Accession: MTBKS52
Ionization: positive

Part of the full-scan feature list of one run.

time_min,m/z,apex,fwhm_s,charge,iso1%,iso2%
15.64,507.240,5.5e1,5,-,-,-
15.64,595.550,3.6e1,3,-,-,-
15.65,630.539,4.5e1,7,-,-,-
15.65,628.535,4.5e1,5,-,-,-
15.65,579.522,3.9e1,6,-,-,-
15.65,337.255,3.4e1,10,-,-,-
15.65,601.507,2.3e1,9,-,-,-
15.65,704.645,2.2e1,8,-,-,-
15.65,478.404,1.8e1,4,-,-,-
15.65,102.134,1.7e1,9,-,-,-
15.66,540.513,6.4e1,4,-,-,-
15.66,662.608,5.3e1,6,-,-,-
15.66,638.601,5.2e1,7,-,-,-
15.66,664.612,5.0e1,12,-,-,-
15.66,630.551,4.9e1,13,-,-,-
15.66,672.594,3.9e1,3,-,-,-
15.66,674.594,3.7e1,5,-,-,-
15.66,539.488,3.1e1,8,-,-,-
15.66,719.665,1.6e1,7,-,-,-
15.66,158.970,1.4e1,4,-,-,-
15.67,624.580,6.3e1,3,-,-,-
15.67,602.519,6.0e1,14,-,-,-
15.67,406.309,5.9e1,7,-,-,-
15.67,338.322,5.8e1,11,-,-,-
15.67,560.472,3.9e1,5,-,-,-
15.67,539.496,3.6e1,13,-,-,-
15.67,589.490,3.5e1,8,-,-,-
15.67,529.220,1.4e1,6,-,-,-
15.68,552.513,7.7e1,6,-,-,-
15.68,606.549,7.2e1,26,-,-,-
15.68,406.315,5.3e1,5,-,-,-
15.68,937.503,4.7e1,8,-,-,-
15.68,471.207,3.9e1,4,-,-,-
15.68,631.546,3.8e1,15,-,-,-
15.68,680.629,3.3e1,6,-,-,-
15.68,589.503,2.5e1,3,-,-,-
15.69,551.499,4.4e1,5,-,-,-
15.69,642.543,4.3e1,8,-,-,-
15.69,623.590,3.8e1,7,-,-,-
15.69,600.506,3.4e1,6,-,-,-
15.69,928.149,1.5e1,3,-,-,-
15.69,554.529,7.2e1,12,-,-,-
15.69,142.986,3.0e1,5,-,-,-
15.69,718.643,2.1e1,7,-,-,-
15.69,696.585,1.8e1,3,-,-,-
15.70,524.475,6.0e1,5,-,-,-
15.70,548.480,5.8e1,16,1,55,-
15.70,141.984,5.6e1,3,-,-,-
15.70,690.629,3.9e1,5,-,-,-
15.70,688.611,3.8e1,9,-,-,-
15.70,498.471,3.4e1,6,-,-,-
15.70,542.530,3.3e1,6,-,-,-
15.70,573.350,2.7e1,6,-,-,-
15.71,588.507,6.3e1,14,-,-,-
15.71,610.575,6.0e1,4,-,-,-
15.71,441.277,2.1e1,7,-,-,-
15.72,562.489,6.4e1,18,-,-,-
15.72,508.451,4.4e1,7,-,-,-
15.72,496.450,3.7e1,12,-,-,-
15.72,229.129,2.2e1,5,-,-,-
15.72,138.980,1.5e1,4,-,-,-
15.73,616.535,5.5e1,8,-,-,-
15.73,522.464,5.0e1,12,1,51,-
15.73,678.626,4.3e1,6,-,-,-
15.73,671.574,1.7e1,4,-,-,-
15.74,576.508,7.3e1,27,-,-,-
15.74,568.532,7.3e1,11,-,-,-
15.74,606.541,6.7e1,5,-,-,-
15.74,572.471,3.8e1,5,-,-,-
15.74,603.534,3.5e1,6,-,-,-
15.74,686.591,3.2e1,5,-,-,-
15.74,146.979,2.9e1,8,-,-,-
15.74,701.615,1.7e1,4,-,-,-
15.75,365.251,6.7e1,4,-,-,-
15.75,646.577,6.0e1,7,-,-,-
15.75,658.582,4.2e1,4,-,-,-
15.75,663.609,3.4e1,4,-,-,-
15.75,583.558,2.9e1,3,-,-,-
15.75,675.601,2.8e1,4,-,-,-
15.75,702.612,2.4e1,4,-,-,-
15.75,698.593,2.4e1,5,-,-,-
15.75,699.598,2.4e1,5,-,-,-
15.75,245.874,2.2e1,7,-,-,-
15.75,284.897,1.9e1,4,-,-,-
15.75,550.494,7.7e1,20,-,-,-
15.75,594.547,7.7e1,12,1,52,-
15.75,562.497,6.5e1,13,-,-,-
15.75,672.587,3.2e1,7,-,-,-
15.75,549.469,2.8e1,5,-,-,-
15.75,529.214,1.8e1,6,-,-,-
15.75,733.670,1.6e1,4,-,-,-
15.76,624.596,5.8e1,4,-,-,-
15.76,593.534,5.3e1,19,-,-,-
15.76,507.243,4.3e1,7,-,-,-
15.76,628.525,4.2e1,4,-,-,-
15.76,541.495,2.8e1,5,-,-,-
15.76,558.453,2.6e1,6,-,-,-
15.76,535.460,2.5e1,3,-,-,-
15.76,500.483,1.9e1,6,-,-,-
15.76,767.409,1.8e1,4,-,-,-
15.76,736.698,1.5e1,7,-,-,-
15.77,620.564,6.7e1,23,-,-,-
15.77,540.505,6.4e1,4,-,-,-
15.77,510.458,5.5e1,4,-,-,-
15.77,634.588,5.4e1,4,-,-,-
15.77,526.499,5.1e1,27,-,-,-
15.77,563.493,4.1e1,30,-,-,-
15.77,656.560,3.5e1,6,-,-,-
15.77,600.493,3.5e1,5,-,-,-
15.77,498.464,2.9e1,4,-,-,-
15.77,640.533,2.4e1,4,-,-,-
15.77,1167.583,1.5e1,4,-,-,-
15.78,536.480,6.6e1,3,-,-,-
15.78,629.537,3.2e1,4,-,-,-
15.78,482.446,3.1e1,5,-,-,-
15.78,570.547,3.0e1,3,-,-,-
15.78,643.535,2.9e1,4,-,-,-
15.78,799.614,2.6e1,6,-,-,-
15.78,765.406,2.3e1,5,-,-,-
15.79,354.177,7.6e1,3,-,-,-
15.79,592.534,7.5e1,5,-,-,-
15.79,616.528,5.9e1,7,-,-,-
15.79,406.306,4.4e1,4,-,-,-
15.79,551.494,3.9e1,7,-,-,-
15.79,645.562,3.4e1,7,-,-,-
15.79,101.514,1.7e1,9,-,-,-
15.80,554.519,8.1e1,4,-,-,-
15.80,574.490,5.2e1,47,-,-,-
15.80,338.320,3.8e1,7,-,-,-
15.80,145.958,2.9e1,11,-,-,-
15.80,742.651,1.8e1,9,-,-,-
15.80,590.520,7.8e1,27,-,-,-
15.80,604.533,7.7e1,4,-,-,-
15.80,536.473,6.0e1,5,-,-,-
15.80,664.616,5.1e1,6,-,-,-
15.80,140.996,4.8e1,7,-,-,-
15.80,605.526,4.5e1,4,-,-,-
15.80,563.481,3.9e1,5,-,-,-
15.80,521.455,2.6e1,4,-,-,-
15.80,484.458,2.5e1,5,-,-,-
15.80,507.435,1.9e1,4,-,-,-
15.81,524.480,7.1e1,22,-,-,-
15.81,603.513,3.6e1,9,-,-,-
15.81,413.249,3.6e1,9,-,-,-
15.81,223.984,3.0e1,16,-,-,-
15.81,671.562,2.8e1,4,-,-,-
15.81,142.990,2.6e1,5,-,-,-
15.81,466.412,1.6e1,4,-,-,-
15.82,594.541,6.9e1,4,-,-,-
15.82,658.567,5.2e1,7,-,-,-
15.82,635.567,3.9e1,5,-,-,-
15.82,637.594,3.7e1,6,-,-,-
15.82,656.556,2.7e1,5,-,-,-
15.82,547.458,2.6e1,9,-,-,-
15.82,383.257,1.7e1,5,-,-,-
15.83,666.626,3.8e1,7,-,-,-
15.83,672.576,3.6e1,4,-,-,-
15.83,527.490,2.7e1,4,-,-,-
15.84,622.573,7.7e1,5,-,-,-
15.84,441.285,6.5e1,6,-,-,-
15.84,588.506,6.3e1,5,-,-,-
15.84,565.507,5.8e1,24,-,-,-
15.84,644.556,4.9e1,5,-,-,-
15.84,649.594,4.5e1,15,-,-,-
15.84,690.637,3.8e1,6,-,-,-
15.84,614.511,3.6e1,4,-,-,-
15.84,587.492,2.7e1,5,-,-,-
15.84,561.467,2.4e1,3,-,-,-
15.85,548.479,6.6e1,6,-,-,-
15.85,555.528,3.4e1,13,-,-,-
15.85,586.490,3.4e1,2,-,-,-
15.85,657.548,3.0e1,5,-,-,-
15.85,684.591,3.0e1,5,-,-,-
15.85,611.585,2.5e1,12,-,-,-
15.85,525.496,2.3e1,4,-,-,-
15.85,861.423,1.5e1,4,-,-,-
15.85,136.022,1.4e1,4,-,-,-
15.86,576.506,7.7e1,7,1,55,-
15.86,610.565,6.1e1,10,-,-,-
15.86,560.470,4.6e1,4,-,-,-
15.86,659.575,3.8e1,14,-,-,-
15.86,641.526,2.4e1,9,-,-,-
15.86,621.406,2.0e1,6,-,-,-
15.86,165.991,1.9e1,5,-,-,-
15.86,522.464,5.4e1,15,-,-,-
15.86,485.312,4.6e1,14,-,-,-
15.86,553.519,3.8e1,5,-,-,-
15.86,498.471,3.0e1,5,-,-,-
15.86,597.577,2.6e1,18,-,-,-
15.86,668.545,2.2e1,5,-,-,-
15.86,101.015,1.5e1,8,-,-,-
15.87,485.304,6.0e1,5,-,-,-
15.87,630.549,6.0e1,8,-,-,-
15.87,567.529,4.1e1,5,-,-,-
15.87,675.605,3.2e1,8,-,-,-
15.87,511.463,2.7e1,7,-,-,-
15.88,596.561,6.9e1,20,-,-,-
15.88,650.610,6.3e1,4,-,-,-
15.88,144.985,5.8e1,39,-,-,-
15.88,619.557,3.9e1,8,-,-,-
